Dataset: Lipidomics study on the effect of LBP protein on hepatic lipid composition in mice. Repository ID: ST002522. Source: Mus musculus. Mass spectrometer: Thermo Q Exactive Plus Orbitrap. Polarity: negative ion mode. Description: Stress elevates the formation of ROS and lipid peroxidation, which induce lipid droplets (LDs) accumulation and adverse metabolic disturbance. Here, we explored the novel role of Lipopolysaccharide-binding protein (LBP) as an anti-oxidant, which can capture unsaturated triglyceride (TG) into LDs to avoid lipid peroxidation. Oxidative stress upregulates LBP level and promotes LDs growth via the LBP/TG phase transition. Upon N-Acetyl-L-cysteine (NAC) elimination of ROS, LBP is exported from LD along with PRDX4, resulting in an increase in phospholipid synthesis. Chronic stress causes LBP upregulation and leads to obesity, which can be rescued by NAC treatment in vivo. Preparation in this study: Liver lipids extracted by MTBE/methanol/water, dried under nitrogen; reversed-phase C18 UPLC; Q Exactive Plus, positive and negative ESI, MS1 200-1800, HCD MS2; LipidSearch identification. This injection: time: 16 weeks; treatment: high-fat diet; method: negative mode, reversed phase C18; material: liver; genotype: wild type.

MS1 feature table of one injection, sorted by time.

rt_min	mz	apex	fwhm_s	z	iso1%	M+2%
5.57	446.8283	4.5e4	66	-	-	-
5.72	590.4427	7.7e4	8	1	43	-
5.74	214.9923	5.0e4	49	-	-	-
5.74	536.8193	4.9e4	69	-	-	-
5.77	588.6876	4.5e4	68	-	-	-
5.79	494.6144	3.9e4	37	-	-	-
5.84	882.5456	1.6e5	13	1	45	19
5.84	653.4596	4.7e4	7	-	-	-
5.84	646.8524	4.1e4	81	-	-	-
5.84	672.8558	4.0e4	37	-	-	-
5.84	566.8992	3.8e4	35	-	-	-
5.86	333.9359	4.4e4	41	-	-	-
5.88	624.4214	5.5e4	8	-	-	-
5.91	933.4847	8.1e4	5	-	-	-
5.91	468.8321	4.9e4	263	-	-	-
5.95	818.5509	1.3e5	8	-	-	-
5.95	536.3843	7.1e4	9	-	-	-
5.97	925.5147	5.8e4	7	-	-	-
5.97	301.5434	4.9e4	9	-	-	-
5.97	582.8063	3.8e4	20	-	-	-
5.99	816.5345	5.2e4	11	-	-	-
6.02	902.5322	1.2e5	13	1	58	-
6.02	269.1377	4.0e4	89	-	-	-
6.04	970.5202	6.1e4	12	-	-	-
6.06	708.8240	5.1e4	139	-	-	-
6.08	673.3891	1.0e5	7	1	31	-
6.08	842.5498	9.4e4	8	1	62	-
6.08	791.4822	8.1e4	9	1	56	-
6.08	335.8887	8.0e4	314	-	-	-
6.11	858.5457	3.6e5	7	1	50	-
6.11	926.5297	8.0e4	11	-	-	-
6.11	778.4979	4.4e4	14	-	-	-
6.13	818.5509	1.3e5	8	1	69	-
6.17	336.8564	9.8e4	8	-	-	-
6.17	214.9504	4.9e4	61	-	-	-
6.17	390.8679	4.8e4	58	-	-	-
6.17	225.1476	4.4e4	67	-	-	-
6.17	255.1946	4.4e4	88	-	-	-
6.17	925.5136	4.3e4	22	-	-	-
6.17	307.8538	3.9e4	28	-	-	-
6.20	899.5247	7.3e4	11	-	-	-
6.20	215.0237	5.6e4	65	-	-	-
6.20	909.4833	5.2e4	6	-	-	-
6.22	917.5348	3.4e5	7	1	54	-
6.22	262.7669	4.0e4	34	-	-	-
6.24	884.5596	9.5e4	8	-	-	-
6.24	329.2311	5.5e4	22	-	-	-
6.24	344.1331	5.1e4	15	-	-	-
6.24	519.2005	5.0e4	5	-	-	-
6.24	495.2176	4.9e4	9	-	-	-
6.24	545.2000	4.8e4	5	-	-	-
6.24	392.8932	4.5e4	108	-	-	-
6.26	901.5398	3.0e5	7	1	58	20
6.26	283.2622	2.7e5	8	1	18	-
6.26	293.1738	2.2e5	22	1	18	-
6.26	913.5780	1.9e5	5	1	41	-
6.26	1043.5066	1.6e5	5	1	49	-
6.26	491.3562	6.6e4	15	-	-	-
6.26	469.2183	5.9e4	7	-	-	-
6.26	867.5119	5.5e4	11	-	-	-
6.26	351.2493	5.0e4	5	-	-	-
6.26	538.1817	4.5e4	7	-	-	-
6.26	236.1036	3.9e4	12	-	-	-
6.29	915.5931	2.1e5	5	1	62	-
6.29	961.5998	1.6e5	5	1	65	-
6.29	951.5721	1.3e5	5	1	68	-
6.31	816.5347	4.6e4	8	-	-	-
6.31	527.3554	4.0e4	22	-	-	-
6.33	560.4320	2.9e5	8	1	37	-
6.33	602.4428	2.1e5	8	1	37	-
6.33	650.8644	1.2e5	149	-	-	-
6.35	885.4856	1.5e5	8	-	-	-
6.35	718.7864	4.4e4	55	-	-	-
6.35	724.8036	4.3e4	119	-	-	-
6.35	582.8081	4.2e4	22	-	-	-
6.38	953.4722	6.4e4	9	-	-	-
6.38	767.4822	4.7e4	27	-	-	-
6.38	478.8484	3.9e4	28	-	-	-
6.40	923.5009	1.0e5	12	1	60	-
6.40	969.0128	7.6e4	5	-	-	-
6.40	314.9303	4.6e4	43	-	-	-
6.42	858.5459	1.7e5	11	1	63	-
6.42	590.4427	1.2e5	7	-	-	-
6.42	692.8510	4.8e4	157	-	-	-
6.42	586.8167	4.8e4	15	-	-	-
6.42	301.5419	4.2e4	39	-	-	-
6.44	254.9150	1.8e5	279	-	-	-
6.44	666.8376	8.0e4	157	-	-	-
6.44	926.5310	4.9e4	8	-	-	-
6.44	215.0670	4.5e4	11	-	-	-
6.44	311.9321	4.1e4	46	-	-	-
6.47	842.5511	7.7e4	11	1	50	-
6.47	796.5070	4.9e4	25	-	-	-
6.47	566.8996	4.1e4	34	-	-	-
6.49	506.3324	5.7e4	51	-	-	-
6.49	232.9129	5.2e4	147	-	-	-
6.49	587.2357	4.9e4	32	-	-	-
6.49	672.8556	4.1e4	30	-	-	-
6.51	917.5347	1.3e5	9	-	-	-
6.51	832.5322	7.4e4	7	1	51	-
